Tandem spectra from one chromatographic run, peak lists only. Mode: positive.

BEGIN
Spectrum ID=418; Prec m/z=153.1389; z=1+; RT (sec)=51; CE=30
# Mass,norm. int.
124.1000,37
153.1388,1000
END

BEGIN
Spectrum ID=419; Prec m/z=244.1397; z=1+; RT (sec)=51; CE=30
# Mass,norm. int.
101.0091,152
119.0194,1000
124.0249,65
137.0298,467
142.0352,595
160.0454,181
161.0294,44
161.0661,673
179.0404,69
179.0765,584
END

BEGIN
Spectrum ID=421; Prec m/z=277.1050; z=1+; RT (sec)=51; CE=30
# Mass,norm. int.
53.9257,270
108.0512,375
157.0495,711
174.1129,1000
181.0697,313
203.7812,356
END

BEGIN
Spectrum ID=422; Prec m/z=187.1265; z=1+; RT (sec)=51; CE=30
# Mass,norm. int.
88.0224,1000
104.9924,225
154.9230,192
173.0608,185
187.1265,703
END

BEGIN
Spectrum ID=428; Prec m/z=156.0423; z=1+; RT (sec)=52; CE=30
# Mass,norm. int.
74.0973,121
110.0718,1000
112.1119,93
130.0630,135
156.0424,937
END

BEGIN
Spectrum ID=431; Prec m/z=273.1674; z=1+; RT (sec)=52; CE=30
# Mass,norm. int.
59.1778,156
59.8912,124
75.6886,157
88.6787,173
91.5550,326
114.4274,161
144.6525,218
273.1666,1000
END

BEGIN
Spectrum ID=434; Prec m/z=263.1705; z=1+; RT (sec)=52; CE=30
# Mass,norm. int.
67.0454,132
119.0195,874
137.0296,511
161.0660,1000
164.9290,162
179.0767,652
END

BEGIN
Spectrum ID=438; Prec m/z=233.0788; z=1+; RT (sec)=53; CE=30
# Mass,norm. int.
62.9854,414
65.0880,568
83.9520,391
130.0863,944
187.1671,557
191.9574,476
206.1097,508
233.0789,1000
END

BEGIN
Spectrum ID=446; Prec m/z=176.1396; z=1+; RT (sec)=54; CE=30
# Mass,norm. int.
51.6016,565
51.6926,525
55.2127,657
61.1084,706
79.4556,661
84.1524,749
91.5541,848
111.7437,730
118.0869,1000
154.7314,766
END

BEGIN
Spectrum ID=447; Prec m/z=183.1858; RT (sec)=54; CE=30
# Mass,norm. int.
71.0864,352
86.0970,202
95.0861,216
98.9848,275
119.0184,217
123.0806,553
142.0350,580
160.0460,276
165.1398,199
183.1854,1000
END

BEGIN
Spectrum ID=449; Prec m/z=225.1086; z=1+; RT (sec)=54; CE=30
# Mass,norm. int.
101.0091,134
119.0195,677
124.0244,54
137.0298,342
142.0352,1000
160.0456,517
161.0661,382
179.0397,36
179.0765,293
END

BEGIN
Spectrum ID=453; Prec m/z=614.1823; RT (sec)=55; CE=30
# Mass,norm. int.
53.6175,335
55.7413,357
62.5727,304
66.2030,320
86.8767,333
87.3773,383
89.3774,355
91.5553,733
555.1756,431
614.1811,1000
END

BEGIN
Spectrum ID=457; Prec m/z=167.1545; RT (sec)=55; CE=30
# Mass,norm. int.
123.1162,93
149.0237,182
167.1546,1000
END

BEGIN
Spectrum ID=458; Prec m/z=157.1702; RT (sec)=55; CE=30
# Mass,norm. int.
62.9845,62
83.9449,90
110.9936,79
128.9033,68
157.1703,1000
END

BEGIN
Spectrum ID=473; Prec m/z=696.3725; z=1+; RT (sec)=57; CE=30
# Mass,norm. int.
53.0841,638
153.0680,869
231.2530,805
242.2388,824
458.2390,828
584.1651,1000
END

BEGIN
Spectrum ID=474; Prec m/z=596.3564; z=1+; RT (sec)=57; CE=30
# Mass,norm. int.
50.7897,101
51.8771,117
54.7186,99
71.1429,108
91.5539,198
177.5116,151
184.0738,1000
340.9014,144
359.5833,138
553.6926,142
END

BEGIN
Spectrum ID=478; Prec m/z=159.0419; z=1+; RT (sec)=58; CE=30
# Mass,norm. int.
72.0453,598
98.9846,686
131.1183,1000
END

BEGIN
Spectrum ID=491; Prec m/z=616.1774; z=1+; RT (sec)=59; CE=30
# Mass,norm. int.
61.9070,33
70.0346,25
498.1469,48
557.1632,503
616.1771,1000
END

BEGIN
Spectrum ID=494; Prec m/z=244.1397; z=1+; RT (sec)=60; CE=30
# Mass,norm. int.
101.0091,157
119.0195,1000
137.0298,568
142.0351,672
143.0567,46
160.0459,332
161.0663,957
179.0408,114
179.0768,718
184.0825,78
END

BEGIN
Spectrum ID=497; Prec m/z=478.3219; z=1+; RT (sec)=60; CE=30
# Mass,norm. int.
88.1127,275
125.8626,223
436.0275,271
478.3214,1000
END

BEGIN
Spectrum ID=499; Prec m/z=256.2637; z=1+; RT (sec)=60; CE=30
# Mass,norm. int.
98.8981,473
256.2630,1000
END

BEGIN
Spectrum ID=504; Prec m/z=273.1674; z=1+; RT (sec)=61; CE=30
# Mass,norm. int.
54.4509,81
69.2481,85
90.1120,96
91.5521,381
91.5574,154
149.6536,95
201.8439,88
267.5305,92
270.3827,101
273.1665,1000
END

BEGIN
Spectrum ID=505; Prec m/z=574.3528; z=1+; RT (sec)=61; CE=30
# Mass,norm. int.
78.9226,334
83.0865,297
134.8334,312
134.8442,391
142.8974,397
231.9186,387
263.2136,342
379.7156,359
427.3008,1000
532.9520,386
END

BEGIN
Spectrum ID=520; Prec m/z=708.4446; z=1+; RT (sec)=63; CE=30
# Mass,norm. int.
55.9041,198
86.0390,209
184.0735,1000
260.9338,279
650.6813,275
END

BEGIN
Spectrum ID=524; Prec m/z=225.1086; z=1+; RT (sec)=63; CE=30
# Mass,norm. int.
101.0090,155
119.0195,692
124.0252,90
137.0298,278
142.0352,1000
160.0458,417
161.0662,243
179.0767,247
END

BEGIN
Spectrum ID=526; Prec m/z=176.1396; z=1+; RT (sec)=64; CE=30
# Mass,norm. int.
57.7837,221
61.2941,219
72.7059,217
80.5200,268
91.5505,602
91.5565,445
95.8791,262
116.0918,254
118.0866,1000
END

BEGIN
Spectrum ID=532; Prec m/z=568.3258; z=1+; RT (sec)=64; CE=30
# Mass,norm. int.
99.8667,490
99.8741,497
150.8925,494
154.8029,483
158.9336,482
283.1100,561
376.0894,568
399.8954,526
427.3047,1000
444.1441,616
END

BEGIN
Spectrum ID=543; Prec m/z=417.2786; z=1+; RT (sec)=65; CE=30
# Mass,norm. int.
101.0593,335
218.0932,376
263.3175,424
285.2870,459
296.2414,1000
399.2695,518
END

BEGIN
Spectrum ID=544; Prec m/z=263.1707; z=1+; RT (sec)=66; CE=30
# Mass,norm. int.
57.0842,101
85.9015,119
101.0094,152
119.0194,1000
125.1560,113
137.0297,209
143.1040,126
161.0664,625
179.0765,611
230.2750,121
END

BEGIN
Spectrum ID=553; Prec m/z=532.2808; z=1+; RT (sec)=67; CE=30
# Mass,norm. int.
104.1075,1000
228.9681,473
269.0729,465
273.9838,490
427.2012,540
END

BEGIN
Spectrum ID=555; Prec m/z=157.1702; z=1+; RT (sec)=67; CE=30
# Mass,norm. int.
52.0404,45
57.2003,49
88.3391,51
108.4261,58
157.1702,1000
END

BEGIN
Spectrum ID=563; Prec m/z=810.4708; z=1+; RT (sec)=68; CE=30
# Mass,norm. int.
135.0355,235
137.0965,235
155.1768,260
184.0737,1000
359.4211,232
704.1537,254
729.7355,237
END

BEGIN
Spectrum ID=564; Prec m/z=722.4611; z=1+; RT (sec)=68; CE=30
# Mass,norm. int.
55.2777,214
69.7505,253
81.5176,273
91.5537,815
184.0737,1000
END

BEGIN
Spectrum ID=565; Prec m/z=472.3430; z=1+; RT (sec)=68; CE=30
# Mass,norm. int.
52.5188,350
56.1963,345
78.6845,411
91.5551,1000
113.6456,426
185.1449,434
289.5974,430
367.8111,506
472.3395,537
END

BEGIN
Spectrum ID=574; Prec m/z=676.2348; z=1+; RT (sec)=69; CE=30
# Mass,norm. int.
557.1635,324
616.1779,1000
END

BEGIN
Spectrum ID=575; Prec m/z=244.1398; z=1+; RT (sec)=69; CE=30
# Mass,norm. int.
101.0092,213
119.0195,1000
123.0704,38
124.0252,85
137.0298,531
142.0353,533
143.0553,38
160.0459,292
161.0662,673
179.0768,584
END

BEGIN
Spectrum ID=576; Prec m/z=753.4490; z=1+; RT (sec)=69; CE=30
# Mass,norm. int.
75.0947,120
184.0739,1000
222.2356,132
224.7493,137
316.8140,160
651.5010,158
END

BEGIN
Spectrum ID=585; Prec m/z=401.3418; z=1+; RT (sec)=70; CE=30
# Mass,norm. int.
59.0614,598
81.9151,596
84.0798,535
139.1783,532
227.1790,1000
END

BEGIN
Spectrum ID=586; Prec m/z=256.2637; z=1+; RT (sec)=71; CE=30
# Mass,norm. int.
93.1313,486
239.0865,456
253.0548,412
256.2628,1000
END

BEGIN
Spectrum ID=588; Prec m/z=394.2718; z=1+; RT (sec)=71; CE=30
# Mass,norm. int.
51.7288,315
71.9296,289
76.4439,316
84.2250,308
278.2845,1000
362.8522,421
END

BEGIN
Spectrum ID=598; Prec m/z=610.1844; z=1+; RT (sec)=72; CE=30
# Mass,norm. int.
91.0580,894
115.0655,917
183.1747,836
246.8862,849
274.9320,837
463.9903,1000
END

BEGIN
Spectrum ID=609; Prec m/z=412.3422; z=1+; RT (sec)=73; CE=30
# Mass,norm. int.
85.0291,1000
179.1417,130
412.3412,519
END

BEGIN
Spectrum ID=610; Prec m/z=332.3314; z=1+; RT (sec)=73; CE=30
# Mass,norm. int.
76.0229,298
137.1743,312
240.2699,448
332.3304,1000
END

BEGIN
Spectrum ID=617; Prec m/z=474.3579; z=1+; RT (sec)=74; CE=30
# Mass,norm. int.
85.0292,818
89.1046,291
106.9305,340
205.9389,370
360.1974,396
474.3573,1000
END

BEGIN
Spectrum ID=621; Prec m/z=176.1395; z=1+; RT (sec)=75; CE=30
# Mass,norm. int.
51.2896,163
60.3717,174
81.0965,180
118.0865,1000
END

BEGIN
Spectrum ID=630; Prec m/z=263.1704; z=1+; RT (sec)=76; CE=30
# Mass,norm. int.
71.9614,111
101.0094,164
116.0715,107
119.0193,759
137.0298,396
140.0112,140
161.0661,1000
179.0769,824
END

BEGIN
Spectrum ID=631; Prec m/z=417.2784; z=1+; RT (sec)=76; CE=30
# Mass,norm. int.
67.0885,832
271.2119,912
296.2396,1000
307.0248,897
END

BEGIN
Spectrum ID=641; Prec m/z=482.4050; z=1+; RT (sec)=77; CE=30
# Mass,norm. int.
55.9241,321
71.0864,571
82.9488,367
89.0605,1000
133.0857,591
184.0742,595
227.8538,530
END

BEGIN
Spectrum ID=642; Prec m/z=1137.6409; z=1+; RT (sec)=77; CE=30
# Mass,norm. int.
108.8746,71
139.0115,76
184.0738,1000
234.2806,77
347.3996,84
906.0059,88
END

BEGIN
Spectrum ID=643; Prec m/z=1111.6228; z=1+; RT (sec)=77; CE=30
# Mass,norm. int.
89.0162,101
118.9059,119
184.0740,1000
459.8815,147
614.0306,137
1016.4471,126
1069.8173,143
END

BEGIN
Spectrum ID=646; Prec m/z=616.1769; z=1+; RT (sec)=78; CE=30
# Mass,norm. int.
114.0534,38
147.0450,41
206.7828,41
531.2887,44
557.1644,599
616.1769,1000
END

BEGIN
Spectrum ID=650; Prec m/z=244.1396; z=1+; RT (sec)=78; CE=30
# Mass,norm. int.
101.0089,272
119.0193,1000
124.0248,57
137.0297,380
142.0351,425
160.0459,176
161.0659,533
179.0411,34
179.0766,380
184.0820,49
END

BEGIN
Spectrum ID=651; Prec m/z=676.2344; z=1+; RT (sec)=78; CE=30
# Mass,norm. int.
557.1637,312
616.1773,1000
END

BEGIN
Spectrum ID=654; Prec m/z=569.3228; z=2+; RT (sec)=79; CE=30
# Mass,norm. int.
96.1527,93
121.7336,97
143.9431,133
184.0733,1000
251.0479,113
308.5820,100
381.9438,122
438.0542,116
750.7640,120
END

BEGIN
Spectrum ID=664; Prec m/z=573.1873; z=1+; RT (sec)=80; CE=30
# Mass,norm. int.
59.0614,592
73.6889,128
78.3884,113
91.5519,1000
110.1648,158
136.8092,156
139.7318,146
186.4374,154
376.0536,166
385.5028,172
END

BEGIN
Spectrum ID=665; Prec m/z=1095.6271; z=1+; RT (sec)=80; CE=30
# Mass,norm. int.
86.0970,64
125.0004,46
184.0735,1000
320.2355,33
770.5302,40
END

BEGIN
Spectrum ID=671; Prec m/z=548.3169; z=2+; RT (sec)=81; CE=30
# Mass,norm. int.
76.0225,41
91.5517,115
139.1121,195
162.0221,42
179.0482,102
184.0735,1000
456.8425,38
610.5302,39
941.7883,48
1014.6671,38
END

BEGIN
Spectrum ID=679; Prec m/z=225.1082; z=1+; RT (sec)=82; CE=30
# Mass,norm. int.
101.0090,123
119.0193,658
124.0252,61
137.0297,302
142.0350,1000
160.0458,554
161.0661,400
179.0411,36
179.0765,322
184.0823,49
END

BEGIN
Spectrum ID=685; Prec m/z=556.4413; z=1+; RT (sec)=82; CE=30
# Mass,norm. int.
60.5067,264
89.0603,1000
91.3019,324
91.5510,553
91.5558,714
105.3676,344
184.0733,965
513.2390,477
END

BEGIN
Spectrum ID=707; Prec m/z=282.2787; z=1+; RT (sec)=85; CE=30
# Mass,norm. int.
54.9710,94
57.0707,94
69.9005,76
122.1082,112
282.2782,1000
END

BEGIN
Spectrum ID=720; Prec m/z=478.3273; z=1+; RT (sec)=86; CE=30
# Mass,norm. int.
56.0165,283
86.0971,516
123.8931,336
176.0683,316
337.2726,453
357.2617,388
437.3013,473
478.3261,1000
END

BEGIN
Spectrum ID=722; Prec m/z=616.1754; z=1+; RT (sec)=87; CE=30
# Mass,norm. int.
82.0233,52
408.7189,61
414.9254,66
480.2032,69
557.1650,739
616.1771,1000
END

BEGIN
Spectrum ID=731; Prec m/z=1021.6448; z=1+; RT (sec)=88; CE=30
# Mass,norm. int.
81.8827,883
104.1076,1000
139.0474,736
141.0831,859
253.9735,901
363.7371,925
505.1288,951
599.7639,925
END

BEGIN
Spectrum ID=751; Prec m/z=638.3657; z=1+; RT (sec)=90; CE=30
# Mass,norm. int.
67.0554,448
74.0679,282
88.0399,395
95.0859,324
187.0954,346
207.0368,396
341.3048,1000
388.8320,384
453.3585,935
END

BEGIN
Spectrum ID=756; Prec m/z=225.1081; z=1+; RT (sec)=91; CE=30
# Mass,norm. int.
101.0093,126
119.0194,671
119.1399,41
124.0249,89
137.0297,333
142.0350,1000
160.0457,422
161.0662,265
179.0762,295
END

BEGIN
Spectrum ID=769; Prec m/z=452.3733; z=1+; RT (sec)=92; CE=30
# Mass,norm. int.
58.9521,33
60.0816,154
69.0708,88
83.0862,75
85.0292,1000
97.1022,49
175.0048,40
247.9202,50
452.3727,583
END

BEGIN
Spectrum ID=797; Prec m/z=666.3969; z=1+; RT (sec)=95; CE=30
# Mass,norm. int.
61.9817,430
95.0863,1000
121.0130,469
130.8816,488
481.3882,677
571.9789,484
END

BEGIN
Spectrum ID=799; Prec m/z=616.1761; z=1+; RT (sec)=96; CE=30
# Mass,norm. int.
324.9378,51
406.3636,46
488.1389,53
498.1436,55
507.7144,53
557.1616,563
616.1772,1000
END

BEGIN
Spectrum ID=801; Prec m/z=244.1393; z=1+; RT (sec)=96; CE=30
# Mass,norm. int.
101.0089,159
119.0193,1000
124.0249,77
137.0297,433
142.0350,517
143.0572,35
160.0452,184
161.0660,649
179.0406,69
179.0764,667
END

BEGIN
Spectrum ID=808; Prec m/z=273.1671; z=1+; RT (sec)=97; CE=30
# Mass,norm. int.
72.3977,80
75.5463,85
92.4983,94
104.7352,92
119.1066,94
136.2910,93
148.9735,81
200.2873,96
203.3711,95
273.1667,1000
END

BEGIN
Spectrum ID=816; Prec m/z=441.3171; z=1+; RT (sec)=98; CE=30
# Mass,norm. int.
54.3223,149
75.0449,233
80.5712,158
88.4720,170
91.5526,1000
94.0261,188
127.2343,181
167.4002,198
267.2857,179
END

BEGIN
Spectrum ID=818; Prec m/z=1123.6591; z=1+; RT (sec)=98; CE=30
# Mass,norm. int.
86.0971,77
104.1078,32
184.0734,1000
END

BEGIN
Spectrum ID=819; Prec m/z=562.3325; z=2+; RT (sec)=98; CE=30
# Mass,norm. int.
86.0973,54
116.4237,47
121.4826,45
125.0006,55
139.1116,118
162.0219,77
179.0478,111
184.0733,1000
308.0913,67
346.0776,46
END

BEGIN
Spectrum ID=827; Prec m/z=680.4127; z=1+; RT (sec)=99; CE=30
# Mass,norm. int.
67.0553,320
93.0707,424
95.0862,687
109.1016,745
119.0863,362
137.0966,370
231.2435,288
253.1590,286
477.3915,1000
END

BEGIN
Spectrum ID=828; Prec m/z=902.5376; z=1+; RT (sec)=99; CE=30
# Mass,norm. int.
135.1737,649
184.0729,1000
193.8637,590
317.2644,771
463.9296,576
538.0906,637
858.9374,662
END

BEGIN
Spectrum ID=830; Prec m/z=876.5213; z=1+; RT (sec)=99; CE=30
# Mass,norm. int.
81.0703,663
184.0737,971
196.9494,679
206.8425,650
297.1882,898
341.3041,1000
495.1229,624
END

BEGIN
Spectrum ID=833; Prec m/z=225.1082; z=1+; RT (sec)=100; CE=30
# Mass,norm. int.
101.0090,71
119.0193,661
124.0250,51
137.0295,271
142.0350,1000
160.0455,348
161.0659,357
171.0882,46
179.0763,265
184.0824,52
END

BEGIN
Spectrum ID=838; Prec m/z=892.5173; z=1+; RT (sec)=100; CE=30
# Mass,norm. int.
88.0398,839
110.0843,334
155.0106,427
184.0731,724
341.3038,1000
426.5063,440
477.8639,391
741.5220,408
END

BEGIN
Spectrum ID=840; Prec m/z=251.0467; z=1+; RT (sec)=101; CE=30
# Mass,norm. int.
59.0501,1000
117.0914,204
197.1517,172
251.0475,501
END

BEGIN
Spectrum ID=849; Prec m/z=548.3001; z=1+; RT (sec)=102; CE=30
# Mass,norm. int.
85.1072,50
119.0859,1000
133.0649,139
252.8725,63
263.1278,67
339.0621,75
END

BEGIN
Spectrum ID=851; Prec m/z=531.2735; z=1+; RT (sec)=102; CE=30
# Mass,norm. int.
51.0799,35
59.0612,36
86.0655,40
119.0859,1000
133.0646,134
145.0145,45
201.9646,43
432.2346,41
END

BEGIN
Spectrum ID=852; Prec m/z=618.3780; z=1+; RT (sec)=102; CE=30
# Mass,norm. int.
88.1128,1000
102.8975,51
602.3391,73
END

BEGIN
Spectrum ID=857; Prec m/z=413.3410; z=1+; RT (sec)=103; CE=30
# Mass,norm. int.
103.0450,158
121.0653,186
229.1583,208
253.3076,171
413.3415,1000
END

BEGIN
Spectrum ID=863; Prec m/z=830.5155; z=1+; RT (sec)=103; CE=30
# Mass,norm. int.
65.0954,65
184.0734,1000
206.0059,80
307.7516,73
446.3449,67
528.7306,71
718.5928,87
757.1572,87
END

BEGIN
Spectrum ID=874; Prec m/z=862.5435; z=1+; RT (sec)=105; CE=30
# Mass,norm. int.
74.9691,49
86.0970,112
163.8182,63
184.0735,1000
189.2377,55
834.5191,68
END

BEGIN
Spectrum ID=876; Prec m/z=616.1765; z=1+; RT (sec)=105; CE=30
# Mass,norm. int.
50.9715,44
54.9042,52
101.8487,54
162.1613,53
557.1620,530
616.1758,1000
END

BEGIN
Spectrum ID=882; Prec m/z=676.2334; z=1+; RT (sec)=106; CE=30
# Mass,norm. int.
86.0971,82
87.9314,32
115.9532,30
135.1678,30
184.0733,311
268.7321,33
493.3495,141
557.1631,330
616.1760,1000
617.3441,60
END

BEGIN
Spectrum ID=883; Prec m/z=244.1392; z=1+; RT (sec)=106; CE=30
# Mass,norm. int.
92.0993,46
101.0092,170
119.0193,1000
124.0245,52
137.0296,529
142.0352,628
143.0561,61
160.0458,288
161.0659,761
179.0764,585
END

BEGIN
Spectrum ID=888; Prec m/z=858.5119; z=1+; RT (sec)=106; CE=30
# Mass,norm. int.
60.0778,121
85.1071,123
110.8642,143
184.0732,1000
210.1574,126
303.6755,137
341.3016,190
504.0965,159
527.6154,162
689.0274,159
END

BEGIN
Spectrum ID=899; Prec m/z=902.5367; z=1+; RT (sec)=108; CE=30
# Mass,norm. int.
67.9307,372
71.0862,400
89.9482,336
184.0732,1000
313.3163,427
341.3039,935
END

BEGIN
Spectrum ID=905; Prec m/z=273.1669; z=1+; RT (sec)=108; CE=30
# Mass,norm. int.
63.5406,82
68.2417,76
85.2198,80
90.4602,74
91.5506,226
91.5568,177
162.6265,95
198.3563,104
257.8578,94
273.1666,1000
END

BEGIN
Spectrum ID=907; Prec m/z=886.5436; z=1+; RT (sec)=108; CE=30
# Mass,norm. int.
70.8841,227
71.0086,286
117.0705,272
184.0735,1000
261.8388,284
END

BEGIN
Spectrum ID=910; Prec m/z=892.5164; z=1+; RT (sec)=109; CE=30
# Mass,norm. int.
83.0861,294
119.8614,283
153.8850,301
184.0735,1000
247.9137,286
341.3040,986
395.0394,329
519.0177,326
705.0441,322
END

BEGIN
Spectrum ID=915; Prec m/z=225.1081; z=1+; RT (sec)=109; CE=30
# Mass,norm. int.
60.0401,50
73.0708,45
101.0090,170
119.0192,623
124.0247,141
137.0296,303
142.0351,1000
160.0460,417
161.0665,373
179.0767,295
END

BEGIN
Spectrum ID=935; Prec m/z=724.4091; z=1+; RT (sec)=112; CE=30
# Mass,norm. int.
88.1129,1000
END

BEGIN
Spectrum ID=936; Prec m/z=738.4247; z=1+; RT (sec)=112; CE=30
# Mass,norm. int.
60.0818,40
102.1283,1000
END

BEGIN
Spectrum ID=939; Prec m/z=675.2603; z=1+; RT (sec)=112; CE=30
# Mass,norm. int.
65.0646,390
184.0730,1000
307.7989,506
330.6730,473
469.2109,529
654.8240,471
END

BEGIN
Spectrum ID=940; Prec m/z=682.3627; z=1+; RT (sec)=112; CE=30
# Mass,norm. int.
76.8758,722
79.0550,707
209.0204,876
375.2362,1000
END

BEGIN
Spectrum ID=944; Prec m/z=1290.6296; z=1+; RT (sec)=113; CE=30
# Mass,norm. int.
213.8407,149
337.0252,193
426.9931,158
525.1747,426
581.2446,1000
637.2992,688
732.8647,142
759.3176,157
806.6786,137
935.8861,149
END

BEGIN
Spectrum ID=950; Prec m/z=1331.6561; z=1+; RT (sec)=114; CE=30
# Mass,norm. int.
95.1053,624
114.8373,747
120.9542,769
383.2297,826
516.1457,904
621.7144,996
699.8342,1000
END

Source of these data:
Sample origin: Homo sapiens
Mass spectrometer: Thermo Q Exactive Orbitrap
This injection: material: whole blood; method: reversed-phase C18, positive mode; clinical group: MSUD after liver transplant; extract: methanol; disease state: Pool of MSUD with transplant; sample source: Whole blood
Project: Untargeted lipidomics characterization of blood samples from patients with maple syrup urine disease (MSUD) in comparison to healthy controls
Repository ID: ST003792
